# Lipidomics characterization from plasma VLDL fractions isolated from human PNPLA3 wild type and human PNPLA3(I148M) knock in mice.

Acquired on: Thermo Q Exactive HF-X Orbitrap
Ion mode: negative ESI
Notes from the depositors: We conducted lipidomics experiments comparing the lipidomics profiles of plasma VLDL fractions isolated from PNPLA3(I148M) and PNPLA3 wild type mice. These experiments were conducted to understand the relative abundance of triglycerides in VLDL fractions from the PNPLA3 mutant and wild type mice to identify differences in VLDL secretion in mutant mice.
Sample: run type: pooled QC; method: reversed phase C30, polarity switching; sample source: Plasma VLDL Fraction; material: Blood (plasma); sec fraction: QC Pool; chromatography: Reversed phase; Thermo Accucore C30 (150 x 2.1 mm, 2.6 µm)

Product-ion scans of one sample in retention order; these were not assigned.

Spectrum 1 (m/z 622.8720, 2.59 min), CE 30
VS (50-100%) | 128.0092 506.5304 574.1421 590.5370
S (15-50%) | 51.9002 57.9727 99.0747

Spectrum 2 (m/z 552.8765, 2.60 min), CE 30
VS (50-100%) | 70.0438 145.0911 315.3690 323.6647 351.8156 368.8231 391.4168 415.6992 458.3116

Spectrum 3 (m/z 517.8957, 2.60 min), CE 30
VS (50-100%) | 61.9873 214.9219
S (15-50%) | 59.0450 87.0713 226.9852 239.0121 247.8997 347.1300 493.3095

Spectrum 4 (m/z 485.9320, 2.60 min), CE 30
VS (50-100%) | 61.9872 289.2961
S (15-50%) | 65.9084 119.8850 218.9439 288.2933 303.9335

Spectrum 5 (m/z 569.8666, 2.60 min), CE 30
VS (50-100%) | 61.9873
M (4-15%) | 66.9317 162.0264 216.9689 225.2741 406.1047 467.9990

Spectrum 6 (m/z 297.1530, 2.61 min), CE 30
VS (50-100%) | 297.1529
M (4-15%) | 212.9645 212.9775
W (0-4%) | 73.8760 128.8738 213.9317 287.7411

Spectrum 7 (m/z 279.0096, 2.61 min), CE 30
VS (50-100%) | 128.0092
M (4-15%) | 53.9508 67.0594 71.0137 72.9051 173.2096 232.9248 245.0344

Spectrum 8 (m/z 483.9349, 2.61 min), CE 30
VS (50-100%) | 210.9025
S (15-50%) | 61.9872 210.8904
M (4-15%) | 162.0215 164.8728 166.1325 257.7861 260.1510 287.2870 294.2377 311.1863 335.6742 342.8304 469.0518

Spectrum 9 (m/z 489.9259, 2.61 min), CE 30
VS (50-100%) | 61.9873
S (15-50%) | 98.0115 144.0540 181.0174 243.2111 357.8307 380.9343 409.3045 447.1089 474.8528

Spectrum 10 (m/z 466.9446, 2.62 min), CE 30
VS (50-100%) | 80.1044 116.8832 121.8374 241.2394 428.3672

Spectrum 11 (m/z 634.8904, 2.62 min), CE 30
VS (50-100%) | 100.9326 115.9196 158.9744
S (15-50%) | 73.0901 130.0125 218.0133 236.9743 256.2014 308.3010 318.8332 401.8284 499.0309 571.2236

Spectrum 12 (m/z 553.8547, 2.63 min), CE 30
VS (50-100%) | 61.9873
S (15-50%) | 162.0007 168.0526 384.9914 444.1280 509.9284 528.6025

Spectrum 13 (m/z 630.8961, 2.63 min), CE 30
VS (50-100%) | 210.2269
S (15-50%) | 100.9326 115.9199 158.9748 210.2396
M (4-15%) | 70.0704 157.8260 167.0594 277.9466 303.8481 374.8341 472.6995 588.7844

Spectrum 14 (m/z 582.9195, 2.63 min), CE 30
VS (50-100%) | 210.2178
S (15-50%) | 115.9197
M (4-15%) | 65.9879 65.9928 69.0434 119.1055 161.9983 162.0061 184.1250 207.0106 261.3073 282.9776 291.0049 352.9511

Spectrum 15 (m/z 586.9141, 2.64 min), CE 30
VS (50-100%) | 115.9198
S (15-50%) | 99.0237 128.0798 166.2104 167.8527

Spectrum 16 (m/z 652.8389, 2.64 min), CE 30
VS (50-100%) | 100.9325 115.9196 158.9747
S (15-50%) | 155.8695 182.2197 201.2525 232.8380 420.4719 520.6284
M (4-15%) | 154.9535 156.1092

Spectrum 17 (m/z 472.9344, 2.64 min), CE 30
VS (50-100%) | 95.0491 121.1292 145.8642 194.9092 390.8018 467.1291

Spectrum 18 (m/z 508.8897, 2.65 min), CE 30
VS (50-100%) | 109.1490 146.1551 154.8553 155.1430 163.1588 163.8402 217.8664 242.1891 246.8969 320.8354 410.7948 412.3225

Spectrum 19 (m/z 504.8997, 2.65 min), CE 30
VS (50-100%) | 210.7802
S (15-50%) | 210.7929
M (4-15%) | 58.0712 120.9300 140.1713 149.1492 402.1714 476.8400 486.3087

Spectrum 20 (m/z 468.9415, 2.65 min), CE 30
VS (50-100%) | 56.9717 61.9952 64.0694 167.0826 191.0545 210.7816 234.2098 345.2075 347.7233

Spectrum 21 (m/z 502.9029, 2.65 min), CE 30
VS (50-100%) | 60.9629 61.9873 126.9935 153.0752 177.0021 379.2844

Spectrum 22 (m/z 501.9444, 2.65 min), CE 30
VS (50-100%) | 61.9873
S (15-50%) | 61.9813 94.9257 106.0078 137.0238 392.1566

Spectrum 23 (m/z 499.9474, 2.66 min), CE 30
VS (50-100%) | 61.9873
S (15-50%) | 58.0465 72.9435 87.9576 191.0462 291.8311 291.8612 361.2606 385.0474 393.0671 409.3254 434.1198 495.0105 496.0178

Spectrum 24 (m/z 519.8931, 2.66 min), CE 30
VS (50-100%) | 61.9872 212.0279
S (15-50%) | 212.0158
M (4-15%) | 96.0138 119.0097 183.7860 229.9138 237.9257 294.9581 337.3060 388.8527 449.0135

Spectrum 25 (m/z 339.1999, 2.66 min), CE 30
VS (50-100%) | 339.1996
M (4-15%) | 150.0021 263.2369
W (0-4%) | 209.8841 286.3361

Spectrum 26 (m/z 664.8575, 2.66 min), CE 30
VS (50-100%) | 100.9325 115.9197 158.9743
S (15-50%) | 61.9713 233.8296 317.9706 341.9558 479.9096

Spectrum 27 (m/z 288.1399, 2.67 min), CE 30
VS (50-100%) | 112.9843 245.0841
S (15-50%) | 95.9378 98.0940 162.0246 195.8258 209.0645 236.9101

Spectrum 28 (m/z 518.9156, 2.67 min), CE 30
VS (50-100%) | 210.1763
M (4-15%) | 61.9871 77.0218 100.1178 103.9331 262.9030 268.8536 325.1695 329.1124 352.7295 454.8769 482.4937 501.3080

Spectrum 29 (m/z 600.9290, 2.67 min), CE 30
VS (50-100%) | 59.9069 81.9636 89.0934 118.0963 160.1057 251.1734 281.1805 410.8657 436.1591

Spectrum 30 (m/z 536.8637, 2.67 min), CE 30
VS (50-100%) | 50.9864 61.9873 90.0825 101.9217 149.9413 216.2314 262.8307 268.1260 296.8245 365.4086 492.4583 526.9875

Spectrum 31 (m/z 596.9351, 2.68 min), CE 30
VS (50-100%) | 59.9305 86.9807 100.9326 115.9197 544.5329 556.5229 565.0795
S (15-50%) | 50.9901 79.0121 127.0256 147.1886

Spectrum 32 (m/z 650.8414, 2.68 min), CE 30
VS (50-100%) | 100.9324 115.9196 158.9745
S (15-50%) | 52.9956 129.9782 141.9338 162.0205 250.0038 282.3456 352.4224 358.7796 407.3958 412.1412 441.4780

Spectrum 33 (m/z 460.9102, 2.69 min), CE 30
VS (50-100%) | 57.0418 91.8665 117.0834 180.1547 230.9265 269.1608 301.9211 338.7206

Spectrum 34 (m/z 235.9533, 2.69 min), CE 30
VS (50-100%) | 61.9873 213.2476
M (4-15%) | 87.9242 103.9193 176.0970 205.0166 205.7796

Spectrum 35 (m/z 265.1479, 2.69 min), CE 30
VS (50-100%) | 265.1479
S (15-50%) | 96.9589
M (4-15%) | 112.0069 123.9982 170.8409 186.0217

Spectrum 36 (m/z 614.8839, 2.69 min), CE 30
VS (50-100%) | 210.2304 210.2430
M (4-15%) | 56.0793 92.0560 115.9196 150.8343 261.1850 388.6591

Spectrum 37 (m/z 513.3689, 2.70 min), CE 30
VS (50-100%) | 288.2926
M (4-15%) | 224.0689

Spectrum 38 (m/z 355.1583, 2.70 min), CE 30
VS (50-100%) | 116.9274 355.1583
S (15-50%) | 58.0311 67.9377 93.8569 126.0652 178.9718 262.0993

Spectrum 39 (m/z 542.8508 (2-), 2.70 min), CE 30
VS (50-100%) | 255.2329 256.2364 302.5949 700.1390
S (15-50%) | 109.7251 155.9761 217.0193 257.2387 314.0789 352.0668 482.3152 529.7002 634.2227 733.2269

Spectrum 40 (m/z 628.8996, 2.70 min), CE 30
VS (50-100%) | 162.1286 165.8215 166.9363 183.9805 195.1022 379.2916 397.4755 558.0822

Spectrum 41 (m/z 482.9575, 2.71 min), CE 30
VS (50-100%) | 210.2135
S (15-50%) | 210.2008
M (4-15%) | 52.9794 200.9465 439.7146

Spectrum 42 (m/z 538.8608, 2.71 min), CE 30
VS (50-100%) | 162.0273 288.7607 459.5425 470.9436 472.2548

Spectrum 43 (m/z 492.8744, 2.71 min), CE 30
VS (50-100%) | 71.9907 100.9581 151.8295 174.1891 185.0328 405.8330

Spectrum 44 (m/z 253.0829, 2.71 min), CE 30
VS (50-100%) | 253.0828
M (4-15%) | 64.9115 80.0400 108.8510 123.0679 225.8316 228.9307

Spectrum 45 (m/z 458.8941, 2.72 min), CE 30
VS (50-100%) | 210.3430 210.3557 302.5993
M (4-15%) | 50.4564 66.0568 73.6816 80.1886 80.4733 81.3002 92.5280 104.7855 190.2687 210.8703 228.9408

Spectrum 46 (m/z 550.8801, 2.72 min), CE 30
VS (50-100%) | 62.0115 170.0343 463.3349 511.2904

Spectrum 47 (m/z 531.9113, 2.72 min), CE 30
VS (50-100%) | 56.0651 61.9873 162.0154 189.0541 236.2393 470.6595 527.8237

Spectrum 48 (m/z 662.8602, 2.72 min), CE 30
VS (50-100%) | 63.0173 115.9196 412.4843 474.4083 616.6609

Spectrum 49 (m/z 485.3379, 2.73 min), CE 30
VS (50-100%) | 288.2925
M (4-15%) | 61.9871 196.0373

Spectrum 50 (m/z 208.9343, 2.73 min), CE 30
VS (50-100%) | 70.0086 93.0106 112.9844 120.0787 149.9938

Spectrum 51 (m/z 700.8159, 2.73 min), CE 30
VS (50-100%) | 210.1647
S (15-50%) | 100.9325 115.9196 210.1782
M (4-15%) | 158.9747 184.0988 210.1544 219.8127 296.7812 301.8711 382.7249 438.2325 648.0193 684.9929

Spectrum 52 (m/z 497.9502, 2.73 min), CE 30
VS (50-100%) | 214.4424 302.5975
S (15-50%) | 50.8014 59.8771 61.5373 61.9872 63.7412 77.5052 81.3781 97.8591 117.5035 214.4551 345.7519

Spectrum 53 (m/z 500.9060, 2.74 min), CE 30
VS (50-100%) | 213.1771 238.1594 255.2213 308.7636

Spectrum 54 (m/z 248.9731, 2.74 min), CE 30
VS (50-100%) | 248.9731
W (0-4%) | 210.4026

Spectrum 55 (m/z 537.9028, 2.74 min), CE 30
VS (50-100%) | 61.9872 210.2562 210.2689
M (4-15%) | 80.9342 99.8533 223.1725 338.1794

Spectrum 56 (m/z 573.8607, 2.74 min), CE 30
VS (50-100%) | 288.2925
S (15-50%) | 289.2960
M (4-15%) | 224.0689 513.3690

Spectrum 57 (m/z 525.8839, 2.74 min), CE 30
VS (50-100%) | 61.9873
S (15-50%) | 81.9222 128.9887 198.8313 278.0066 278.8475 339.8761 417.3484 424.9884 433.1908

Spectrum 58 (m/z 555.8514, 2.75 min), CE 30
VS (50-100%) | 61.9872
S (15-50%) | 81.0951 88.9090 309.3180 388.1541 405.2537 479.2317

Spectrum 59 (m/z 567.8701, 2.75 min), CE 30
VS (50-100%) | 61.9872 282.2514
S (15-50%) | 50.0195 80.0143 281.2485 283.2550 434.9658 561.9443

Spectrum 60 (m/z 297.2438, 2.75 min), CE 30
VS (50-100%) | 297.2430
S (15-50%) | 85.8679
M (4-15%) | 219.8307
